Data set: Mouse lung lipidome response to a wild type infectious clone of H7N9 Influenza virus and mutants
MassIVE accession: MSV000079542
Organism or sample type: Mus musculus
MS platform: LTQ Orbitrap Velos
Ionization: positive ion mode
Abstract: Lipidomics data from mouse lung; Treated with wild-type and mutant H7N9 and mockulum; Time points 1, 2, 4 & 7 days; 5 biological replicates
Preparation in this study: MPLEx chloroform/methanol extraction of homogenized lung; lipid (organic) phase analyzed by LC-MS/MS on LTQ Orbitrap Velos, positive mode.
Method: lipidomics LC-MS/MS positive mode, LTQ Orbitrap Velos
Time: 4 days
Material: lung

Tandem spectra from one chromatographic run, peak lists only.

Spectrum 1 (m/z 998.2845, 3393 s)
msms:
  965.298: 100
  431.154: 38
  355.052: 29
  982.911: 28
  505.206: 27
  964.627: 24
  941.844: 20
  503.219: 17
  983.768: 15
  371.117: 15
  445.148: 15
  940.425: 14
  430.121: 13
  429.222: 13
  521.265: 13
  981.896: 12
  356.047: 12
  898.859: 12

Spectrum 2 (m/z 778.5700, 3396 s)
msms:
  393.318: 100
  392.336: 76
  390.306: 57
  394.296: 54
  760.624: 47
  637.622: 38
  386.314: 35
  387.299: 23
  389.356: 22
  385.324: 18
  759.665: 9
  184.027: 7
  391.315: 6
  416.354: 5
  388.372: 5
  734.569: 4
  295.324: 2
  735.669: 2

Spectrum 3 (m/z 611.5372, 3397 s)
msms:
  283.266: 100
  279.262: 79
  356.103: 67
  355.092: 44
  284.260: 35
  593.579: 34
  357.085: 24
  311.303: 21
  255.252: 17
  312.372: 10
  313.273: 9
  277.337: 7
  594.427: 7
  281.255: 6
  256.269: 6
  575.661: 5
  328.372: 4
  221.200: 4

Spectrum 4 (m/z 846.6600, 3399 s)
msms:
  705.690: 100
  183.990: 96
  661.596: 49
  828.586: 26
  787.617: 26
  564.124: 12
  568.313: 11
  786.778: 11
  605.610: 10
  741.108: 9
  788.702: 9
  663.551: 8
  829.692: 6
  590.192: 6
  808.608: 5
  562.307: 5
  783.776: 4
  810.947: 4

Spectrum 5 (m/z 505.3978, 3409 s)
msms:
  487.548: 100
  447.286: 56
  460.279: 53
  283.062: 39
  488.829: 29
  281.091: 22
  469.547: 18
  459.372: 13
  184.075: 11
  442.398: 11
  445.287: 11
  267.234: 11
  417.057: 11
  266.333: 9
  282.056: 9
  343.238: 8
  390.350: 8
  221.206: 8

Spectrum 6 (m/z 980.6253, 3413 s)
msms:
  503.186: 100
  962.860: 95
  429.006: 91
  281.061: 56
  355.061: 27
  786.730: 25
  635.566: 21
  963.750: 21
  641.048: 15
  405.236: 14
  934.739: 14
  591.606: 14
  767.837: 14
  839.647: 13
  770.787: 12
  794.743: 12
  341.073: 12
  823.251: 12

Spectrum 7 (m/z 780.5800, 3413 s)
msms:
  184.073: 100
  146.982: 23
  390.308: 15
  104.107: 14
  597.484: 13
  389.304: 10
  391.312: 9
  575.500: 6
  293.304: 4
  132.102: 4
  95.085: 4
  125.000: 3
  392.282: 3
  292.299: 2
  93.070: 2
  121.101: 2
  135.116: 2

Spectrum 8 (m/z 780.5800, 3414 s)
msms:
  391.300: 100
  390.307: 85
  392.289: 43
  762.636: 33
  721.530: 28
  389.364: 16
  639.622: 9
  184.002: 8
  393.321: 8
  394.319: 8
  395.316: 6
  597.555: 4
  761.681: 4
  388.289: 2
  720.590: 2

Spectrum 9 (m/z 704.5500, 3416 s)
msms:
  365.271: 100
  364.305: 63
  366.267: 60
  686.591: 42
  340.298: 27
  391.316: 26
  341.301: 20
  392.280: 17
  339.313: 16
  390.280: 15
  184.020: 12
  314.281: 6
  313.294: 3
  563.680: 3
  315.273: 3

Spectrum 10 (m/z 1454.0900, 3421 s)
msms:
  719.594: 100
  734.595: 74
  735.747: 71
  720.605: 64
  718.692: 54
  736.738: 36
  748.710: 19
  733.666: 17
  1395.206: 16
  721.338: 16
  918.819: 15
  919.872: 10
  903.773: 10
  749.905: 9
  750.637: 8
  762.654: 6
  732.776: 5
  805.686: 4

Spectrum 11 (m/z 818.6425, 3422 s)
msms:
  184.013: 100
  759.583: 71
  677.667: 41
  633.648: 36
  760.650: 33
  758.625: 28
  774.599: 24
  800.646: 21
  676.616: 20
  775.557: 18
  550.371: 10
  799.784: 4
  757.703: 4
  773.901: 3
  734.727: 3
  656.719: 3
  635.612: 3
  695.615: 3

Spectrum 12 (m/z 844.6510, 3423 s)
msms:
  786.686: 100
  659.709: 79
  682.776: 38
  826.806: 26
  184.053: 26
  703.657: 24
  785.703: 13
  801.601: 12
  787.879: 10
  578.903: 7
  827.761: 7
  784.673: 7
  605.695: 6
  660.713: 5
  280.988: 5
  657.873: 4
  642.807: 4
  429.234: 4

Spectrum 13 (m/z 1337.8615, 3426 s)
msms:
  1320.202: 100
  972.842: 31
  1053.784: 26
  890.028: 22
  957.106: 20
  970.859: 19
  1133.744: 18
  1292.547: 18
  878.007: 18
  1277.895: 17
  444.265: 17
  743.633: 15
  610.764: 13
  995.100: 13
  770.919: 13
  973.779: 13
  296.356: 12
  1061.828: 12

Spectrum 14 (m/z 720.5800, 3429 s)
msms:
  184.028: 100
  185.019: 24
  186.016: 10
  479.440: 5
  480.409: 5
  478.372: 3

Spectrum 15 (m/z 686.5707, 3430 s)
msms:
  267.287: 100
  266.284: 99
  268.291: 16
  292.300: 13
  293.302: 13
  184.073: 8
  361.025: 5
  359.028: 5
  355.068: 4
  343.015: 4
  221.083: 3
  225.043: 2
  171.103: 2

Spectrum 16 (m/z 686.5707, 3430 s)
msms:
  267.262: 100
  431.106: 92
  266.260: 91
  429.121: 44
  668.723: 34
  313.368: 32
  430.143: 30
  355.059: 30
  545.531: 25
  669.580: 23
  609.242: 22
  371.059: 22
  293.351: 21
  641.615: 18
  292.320: 16
  623.567: 16
  523.605: 15
  667.692: 15

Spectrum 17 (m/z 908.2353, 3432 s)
msms:
  355.070: 100
  285.010: 48
  359.028: 44
  299.061: 32
  341.018: 30
  281.051: 28
  305.981: 13
  223.063: 13
  225.042: 12
  149.045: 12
  429.089: 10
  266.998: 9
  184.073: 5
  415.039: 5
  371.104: 4
  221.084: 3
  268.977: 3
  167.055: 2

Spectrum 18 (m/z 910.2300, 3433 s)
msms:
  355.069: 100
  357.067: 59
  356.071: 50
  285.009: 45
  359.029: 42
  341.019: 29
  299.061: 26
  281.051: 25
  149.044: 21
  361.025: 20
  287.006: 19
  223.063: 19
  301.060: 18
  283.018: 18
  360.028: 16
  286.011: 16
  225.042: 12
  283.049: 12

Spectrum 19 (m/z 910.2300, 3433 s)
msms:
  371.141: 100
  445.111: 99
  447.144: 98
  355.075: 85
  281.048: 70
  373.085: 67
  429.104: 64
  341.033: 62
  446.156: 62
  431.179: 60
  357.154: 58
  372.153: 49
  356.120: 43
  521.186: 39
  430.095: 35
  283.052: 31
  342.027: 30
  267.002: 28

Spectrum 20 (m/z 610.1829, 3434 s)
msms:
  355.069: 100
  285.009: 30
  221.084: 28
  299.062: 19
  149.045: 17
  281.051: 17
  239.095: 13
  400.984: 12
  415.036: 10
  418.995: 7
  266.999: 5
  344.976: 5
  167.055: 3
  283.263: 3
  225.043: 2
  489.054: 2

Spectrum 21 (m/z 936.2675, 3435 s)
msms:
  445.142: 100
  729.307: 95
  340.965: 74
  355.139: 67
  918.096: 63
  429.192: 56
  371.059: 53
  281.078: 49
  862.858: 41
  876.669: 36
  431.248: 34
  877.920: 33
  675.458: 30
  751.893: 29
  666.594: 27
  223.007: 27
  519.515: 26
  753.731: 26

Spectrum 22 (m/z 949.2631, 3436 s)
msms:
  931.826: 100
  889.638: 48
  856.100: 34
  930.825: 32
  772.635: 20
  665.815: 18
  820.047: 17
  721.708: 15
  933.099: 14
  912.786: 14
  890.890: 14
  415.026: 14
  799.935: 13
  914.139: 13
  338.275: 13
  853.114: 12
  808.803: 12
  752.495: 12

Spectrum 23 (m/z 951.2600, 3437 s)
msms:
  932.920: 100
  933.875: 80
  833.818: 39
  684.528: 33
  786.287: 31
  440.251: 29
  208.192: 25
  647.377: 24
  897.986: 24
  827.945: 23
  466.173: 23
  688.975: 22
  345.406: 22
  445.221: 20
  364.162: 20
  695.557: 17
  320.143: 16
  773.608: 16

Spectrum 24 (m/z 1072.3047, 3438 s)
msms:
  1038.163: 100
  355.099: 27
  429.142: 20
  356.118: 17
  430.204: 13
  503.284: 11
  281.102: 9
  341.063: 9
  504.256: 9
  371.166: 8
  342.142: 6
  1036.911: 6
  816.138: 5
  282.102: 5
  267.009: 5
  445.329: 4
  578.305: 3
  668.244: 3

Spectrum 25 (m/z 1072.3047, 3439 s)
msms:
  1037.253: 100
  355.087: 52
  429.060: 36
  503.091: 32
  1036.418: 25
  281.026: 18
  371.052: 14
  341.010: 10
  445.220: 9
  577.160: 7
  266.956: 5
  815.113: 4
  1021.279: 4
  519.181: 4
  1037.927: 3
  250.887: 2
  325.007: 2

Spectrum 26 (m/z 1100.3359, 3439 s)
msms:
  429.153: 100
  355.092: 96
  1038.311: 76
  445.197: 48
  503.200: 44
  356.158: 44
  430.086: 38
  504.130: 38
  281.066: 35
  371.138: 33
  341.015: 27
  519.211: 20
  800.226: 17
  267.015: 16
  577.121: 15
  498.478: 15
  446.047: 14
  578.151: 13

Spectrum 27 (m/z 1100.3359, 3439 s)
msms:
  355.076: 100
  429.073: 62
  503.114: 54
  1037.398: 38
  371.190: 31
  281.095: 28
  445.116: 24
  341.028: 22
  267.029: 14
  325.024: 10
  577.166: 10
  1036.761: 9
  519.154: 7
  327.097: 7
  249.007: 6
  265.122: 4
  250.926: 4
  415.087: 3

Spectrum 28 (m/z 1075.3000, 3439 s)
msms:
  1040.323: 100
  1039.133: 24
  355.068: 16
  356.050: 16
  430.209: 15
  431.215: 12
  504.224: 12
  429.208: 9
  281.108: 9
  357.157: 9
  1024.195: 9
  282.150: 7
  505.226: 7
  373.270: 7
  341.139: 7
  445.232: 7
  503.174: 7
  283.113: 5

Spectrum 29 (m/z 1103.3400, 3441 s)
msms:
  355.065: 100
  505.196: 76
  1040.304: 59
  281.161: 56
  356.204: 51
  446.195: 44
  431.103: 40
  430.194: 38
  1038.742: 36
  429.186: 32
  504.231: 30
  506.253: 27
  445.268: 26
  357.103: 25
  373.109: 25
  283.159: 24
  503.115: 21
  371.067: 21

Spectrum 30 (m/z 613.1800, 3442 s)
msms:
  287.006: 100
  149.045: 91
  285.009: 89
  286.009: 84
  221.084: 74
  358.067: 70
  357.067: 69
  356.070: 56
  288.006: 52
  222.084: 47
  301.058: 39
  223.081: 37
  403.981: 37
  300.061: 35
  239.094: 33
  299.061: 33
  355.069: 31
  402.982: 30

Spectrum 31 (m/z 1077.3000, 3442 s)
msms:
  1077.313: 100
  1042.331: 51
  1041.616: 18
  431.139: 8
  356.148: 8
  357.118: 7
  432.156: 7
  505.177: 7
  358.057: 5
  429.162: 5
  506.225: 5
  355.173: 4
  342.999: 4
  282.162: 3
  281.069: 3
  507.360: 3
  283.115: 3
  433.202: 3

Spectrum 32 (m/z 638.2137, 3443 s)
msms:
  581.304: 100
  355.065: 98
  519.161: 64
  582.409: 39
  620.778: 34
  593.453: 31
  429.069: 28
  621.400: 27
  309.232: 25
  497.433: 20
  619.661: 17
  575.793: 14
  415.187: 14
  508.508: 13
  310.367: 12
  520.052: 12
  578.987: 10
  503.119: 10

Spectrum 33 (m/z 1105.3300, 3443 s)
msms:
  1042.444: 100
  356.113: 69
  355.142: 56
  357.114: 49
  430.274: 41
  283.127: 37
  359.118: 36
  358.071: 34
  374.178: 33
  1041.173: 33
  504.306: 30
  447.247: 28
  507.225: 25
  284.067: 25
  446.027: 24
  431.127: 23
  432.092: 23
  344.083: 22

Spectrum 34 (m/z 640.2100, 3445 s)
msms:
  357.156: 100
  311.163: 82
  622.522: 76
  176.947: 72
  283.301: 65
  594.974: 63
  521.169: 62
  431.018: 57
  281.086: 50
  356.125: 48
  355.144: 48
  623.359: 48
  621.666: 44
  325.011: 38
  520.550: 37
  251.186: 35
  201.233: 31
  205.145: 31

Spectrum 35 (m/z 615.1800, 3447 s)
msms:
  287.006: 100
  358.067: 86
  288.007: 61
  357.067: 56
  359.065: 54
  149.045: 51
  223.080: 49
  151.041: 43
  360.065: 41
  286.009: 40
  301.059: 35
  221.084: 35
  285.009: 34
  302.059: 33
  289.003: 31
  283.048: 27
  222.085: 27
  356.070: 25

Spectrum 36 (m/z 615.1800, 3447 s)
msms:
  358.050: 100
  357.045: 67
  359.066: 66
  360.043: 51
  356.078: 27
  582.136: 13
  355.083: 9
  598.185: 8
  284.075: 6
  283.037: 6
  374.050: 5
  223.101: 5
  375.165: 4
  373.124: 3
  376.167: 3
  224.070: 3
  282.024: 3
  222.093: 3

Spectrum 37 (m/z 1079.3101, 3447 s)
msms:
  1079.321: 100
  1044.163: 1

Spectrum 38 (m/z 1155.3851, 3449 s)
msms:
  1096.859: 100
  1138.129: 61
  761.030: 55
  926.180: 51
  744.960: 46
  843.298: 41
  282.122: 28
  994.854: 28
  1139.108: 26
  690.056: 26
  489.829: 26
  1039.420: 22
  873.574: 21
  356.057: 19
  940.404: 13
  507.562: 9
  773.025: 8
  407.924: 8

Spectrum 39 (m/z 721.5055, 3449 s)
msms:
  184.073: 100
  186.077: 29
  185.077: 28
  187.081: 5
  551.314: 3
  515.541: 2
  215.000: 2
  618.085: 2
  529.679: 2

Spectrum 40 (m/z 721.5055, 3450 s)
msms:
  183.973: 100
  663.440: 77
  185.009: 39
  186.065: 34
  607.485: 13
  705.649: 11
  598.630: 7
  481.405: 7
  677.671: 7
  704.700: 7
  581.616: 6
  679.603: 6
  676.767: 6
  537.595: 5
  687.364: 4
  187.077: 4
  659.702: 4
  661.443: 3

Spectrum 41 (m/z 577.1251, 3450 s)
msms:
  355.157: 100
  221.036: 81
  264.312: 72
  558.608: 68
  415.140: 64
  559.611: 57
  281.075: 50
  489.088: 41
  265.223: 23
  546.669: 18
  560.422: 10
  239.035: 9
  312.356: 8
  247.299: 8
  547.660: 7
  295.089: 7
  532.476: 6
  341.363: 5

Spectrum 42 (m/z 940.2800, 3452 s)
msms:
  891.359: 100
  904.988: 51
  429.185: 44
  431.054: 33
  371.215: 16
  355.046: 13
  357.216: 11
  890.705: 10
  353.915: 9
  341.018: 9
  851.900: 7
  598.828: 7
  358.113: 5
  505.230: 5
  521.155: 5
  283.191: 4
  343.090: 4
  446.102: 4

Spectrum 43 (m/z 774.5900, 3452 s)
msms:
  731.530: 100
  184.047: 57
  633.591: 18
  651.604: 8
  414.306: 7
  732.244: 5
  390.253: 4
  481.279: 4
  237.044: 3
  463.263: 2

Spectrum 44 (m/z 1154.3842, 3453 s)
msms:
  1136.069: 100
  1137.254: 86
  989.370: 76
  1093.908: 46
  857.888: 39
  994.787: 39
  830.611: 38
  1127.777: 37
  760.649: 33
  1082.227: 32
  792.737: 31
  504.312: 30
  968.959: 29
  1015.958: 27
  992.816: 26
  620.359: 25
  862.742: 21
  1119.537: 20

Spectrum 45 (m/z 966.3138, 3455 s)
msms:
  429.096: 100
  355.052: 50
  889.364: 38
  371.137: 25
  445.103: 24
  341.122: 20
  903.303: 19
  281.069: 14
  267.050: 13
  519.163: 12
  503.107: 11
  651.301: 8
  577.446: 5
  888.623: 4
  948.337: 3
  873.127: 3
  886.150: 2

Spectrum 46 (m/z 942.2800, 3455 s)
msms:
  355.276: 100
  431.265: 81
  907.238: 79
  892.700: 65
  893.409: 58
  357.101: 38
  341.178: 35
  505.166: 24
  430.172: 22
  234.233: 21
  373.349: 19
  429.052: 19
  432.502: 19
  343.090: 17
  264.977: 15
  238.900: 14
  887.765: 13
  316.147: 13

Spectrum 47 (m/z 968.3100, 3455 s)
msms:
  429.160: 100
  431.101: 100
  356.278: 80
  355.084: 64
  890.851: 61
  891.487: 60
  357.215: 58
  341.155: 41
  905.391: 31
  445.217: 28
  342.023: 27
  430.206: 24
  908.712: 24
  373.215: 22
  372.313: 21
  267.112: 19
  269.057: 19
  925.019: 18

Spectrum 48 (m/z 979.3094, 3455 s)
msms:
  640.177: 100
  960.938: 67
  623.589: 48
  891.859: 44
  711.365: 43
  812.361: 34
  698.186: 31
  807.028: 30
  682.442: 30
  241.158: 24
  843.964: 18
  356.440: 17
  944.954: 17
  353.070: 17
  890.868: 14
  306.279: 12
  327.264: 12
  919.668: 12

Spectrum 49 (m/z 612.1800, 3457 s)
msms:
  357.067: 100
  355.069: 61
  356.070: 39
  221.084: 34
  285.009: 26
  149.045: 24
  287.006: 23
  299.061: 15
  223.080: 15
  281.051: 15
  402.982: 15
  417.035: 13
  301.059: 13
  239.095: 12
  286.010: 11
  283.048: 9
  222.084: 9
  420.994: 8

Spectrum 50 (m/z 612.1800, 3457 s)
msms:
  357.048: 100
  355.036: 54
  356.070: 39
  579.149: 10
  373.065: 6
  595.078: 6
  221.029: 5
  357.701: 4
  283.020: 4
  281.035: 4
  223.069: 3
  371.065: 3
  267.026: 2
  372.193: 2
  282.098: 2

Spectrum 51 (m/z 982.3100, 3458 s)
msms:
  964.245: 100
  431.182: 82
  874.361: 51
  550.171: 43
  530.439: 42
  657.698: 40
  429.275: 39
  281.135: 39
  608.805: 35
  295.140: 33
  964.973: 32
  727.276: 29
  416.932: 29
  685.109: 29
  237.134: 28
  770.808: 27
  788.168: 27
  296.039: 24

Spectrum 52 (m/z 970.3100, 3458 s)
msms:
  431.165: 100
  893.265: 66
  430.171: 66
  429.125: 42
  355.015: 41
  372.105: 32
  907.406: 27
  344.156: 27
  373.096: 25
  432.288: 25
  906.570: 24
  580.316: 22
  952.863: 21
  282.083: 21
  433.215: 20
  448.255: 20
  281.239: 20
  507.001: 20

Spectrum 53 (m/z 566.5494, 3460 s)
msms:
  184.073: 100
  264.268: 97
  327.017: 37
  193.883: 36
  214.256: 34
  482.927: 33
  454.129: 32

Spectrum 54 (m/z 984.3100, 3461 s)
msms:
  965.811: 100
  281.230: 75
  627.572: 55
  966.572: 50
  429.421: 44
  924.649: 41
  727.252: 36
  342.064: 35
  921.921: 34
  328.155: 34
  766.583: 33
  508.249: 29
  626.051: 28
  814.456: 27
  357.079: 26
  801.086: 26
  343.211: 25
  881.040: 24

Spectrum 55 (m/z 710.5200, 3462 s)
msms:
  553.335: 100
  497.272: 68
  609.397: 57
  496.269: 57
  552.331: 54
  292.300: 41
  294.315: 25
  266.284: 23
  608.393: 16
  495.266: 14
  665.459: 11
  551.327: 8
  440.206: 6
  184.073: 5
  441.207: 5

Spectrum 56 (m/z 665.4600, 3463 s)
msms:
  609.471: 100
  608.475: 22
  553.411: 13
  552.432: 6
  610.494: 2

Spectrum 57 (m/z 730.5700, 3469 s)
msms:
  589.618: 100
  393.329: 31
  392.323: 31
  394.332: 20
  712.608: 20
  391.347: 19
  390.326: 12
  365.330: 11
  366.319: 8
  338.295: 7
  364.309: 7
  339.323: 7
  590.372: 5
  337.309: 5
  340.324: 4
  341.321: 3
  367.349: 2
  184.048: 2

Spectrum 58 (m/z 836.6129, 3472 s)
msms:
  651.585: 100
  184.032: 89
  776.561: 42
  777.578: 18
  652.552: 8
  778.572: 7
  355.201: 4
  775.604: 3
  357.110: 3
  371.103: 3
  446.151: 3
  653.660: 3
  552.433: 2
  445.051: 2
  447.140: 2

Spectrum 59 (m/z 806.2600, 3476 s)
msms:
  237.079: 100
  184.073: 38
  239.076: 28
  238.080: 26
  311.098: 7
  163.061: 4
  313.096: 3
  223.063: 3
  312.099: 2

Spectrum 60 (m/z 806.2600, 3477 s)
msms:
  757.252: 100
  237.009: 12
  756.637: 11
  665.616: 5
  239.001: 5
  237.989: 4
  183.973: 3
  755.594: 2

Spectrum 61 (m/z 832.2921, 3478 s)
msms:
  184.073: 100
  649.514: 66
  146.981: 34
  355.070: 10
  627.530: 9
  237.078: 9
  773.504: 7
  648.573: 5
  341.302: 4
  221.083: 4
  225.044: 4
  489.237: 3
  185.076: 3
  299.063: 3
  149.044: 2
  125.000: 2
  517.222: 2
  273.941: 2

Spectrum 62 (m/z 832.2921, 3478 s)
msms:
  773.572: 100
  649.596: 20
  755.237: 14
  772.620: 11
  355.055: 10
  814.631: 8
  184.074: 8
  647.608: 6
  813.781: 4
  691.672: 3
  774.504: 3
  281.068: 3
  771.589: 2
  789.473: 2

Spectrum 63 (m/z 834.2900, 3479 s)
msms:
  775.560: 100
  651.579: 19
  774.607: 15
  184.016: 12
  649.578: 5
  355.058: 3
  445.039: 3
  776.583: 3
  371.046: 3
  791.454: 2
  429.184: 2
  757.231: 2
  650.615: 2

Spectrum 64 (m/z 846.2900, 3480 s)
msms:
  705.627: 100
  787.593: 47
  786.686: 34
  184.075: 16
  661.714: 6
  828.797: 6
  663.612: 4
  827.838: 4
  785.947: 4
  706.578: 3

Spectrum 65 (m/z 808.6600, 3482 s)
msms:
  749.556: 100
  759.242: 73
  790.682: 53
  625.553: 15
  667.569: 14
  750.601: 9
  183.969: 8
  628.687: 8
  758.449: 6
  748.771: 6
  760.227: 6
  239.070: 6
  237.010: 5
  238.081: 3
  646.654: 3
  623.514: 3

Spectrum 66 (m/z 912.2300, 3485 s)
msms:
  357.068: 100
  355.069: 63
  356.070: 63
  361.027: 41
  285.009: 40
  358.069: 34
  287.005: 33
  343.017: 32
  286.009: 27
  149.045: 27
  281.052: 26
  283.046: 25
  359.033: 23
  341.018: 22
  300.063: 21
  301.059: 21
  360.030: 18
  223.063: 18

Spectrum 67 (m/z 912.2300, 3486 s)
msms:
  447.111: 100
  373.046: 95
  431.061: 73
  371.096: 65
  357.038: 58
  372.071: 51
  449.064: 47
  283.010: 47
  430.114: 42
  355.084: 42
  445.119: 40
  343.064: 39
  280.973: 36
  448.182: 33
  521.268: 33
  446.163: 33
  374.102: 32
  340.992: 30

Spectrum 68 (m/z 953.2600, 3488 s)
msms:
  685.603: 100
  935.913: 92
  893.799: 80
  368.183: 73
  657.674: 72
  772.250: 61
  342.097: 61
  851.719: 57
  835.310: 55
  822.736: 51
  522.008: 41
  637.783: 37
  837.476: 34
  683.094: 33
  787.131: 32
  593.440: 30
  758.907: 28
  842.861: 28

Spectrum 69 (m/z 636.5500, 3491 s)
msms:
  619.566: 100
  601.588: 96
  339.283: 35
  337.291: 30
  602.313: 4
  620.529: 2

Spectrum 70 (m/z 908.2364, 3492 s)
msms:
  355.069: 100
  285.009: 39
  359.028: 38
  299.062: 28
  341.018: 25
  281.051: 23
  223.063: 16
  149.045: 13
  429.089: 11
  225.043: 9
  267.000: 6
  371.099: 5
  167.056: 3
  415.037: 3

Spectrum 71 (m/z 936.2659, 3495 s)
msms:
  445.172: 100
  371.152: 70
  341.101: 48
  429.230: 34
  355.040: 30
  267.048: 23
  918.460: 15
  281.174: 12
  841.804: 12
  519.277: 11
  528.509: 11
  325.339: 9
  412.428: 9
  372.117: 8
  874.721: 8
  401.159: 8
  327.105: 8
  582.664: 7

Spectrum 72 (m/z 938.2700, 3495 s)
msms:
  445.374: 100
  447.260: 71
  430.103: 56
  446.294: 44
  281.079: 40
  486.380: 34
  696.870: 30
  802.624: 28
  503.274: 24
  359.009: 23
  266.054: 22
  523.679: 22
  343.039: 22
  919.783: 21
  877.724: 21
  797.750: 20
  267.138: 19
  767.887: 18

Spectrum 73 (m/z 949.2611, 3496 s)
msms:
  941.019: 100
  913.863: 89
  401.912: 79
  932.788: 77
  857.813: 70
  734.789: 67
  847.130: 64
  889.521: 63
  661.589: 63
  931.892: 59
  684.695: 58
  514.766: 53
  717.556: 50
  881.772: 45
  351.255: 42
  818.127: 36
  779.837: 27
  650.779: 26

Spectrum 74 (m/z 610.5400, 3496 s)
msms:
  355.069: 100
  221.084: 21
  299.061: 15
  285.010: 12
  281.051: 11
  149.045: 11
  239.094: 10
  415.036: 9
  400.983: 7
  283.263: 6
  337.273: 4
  489.055: 4
  313.274: 3
  418.994: 3
  266.998: 3
  167.055: 2
  356.069: 2
  344.978: 2
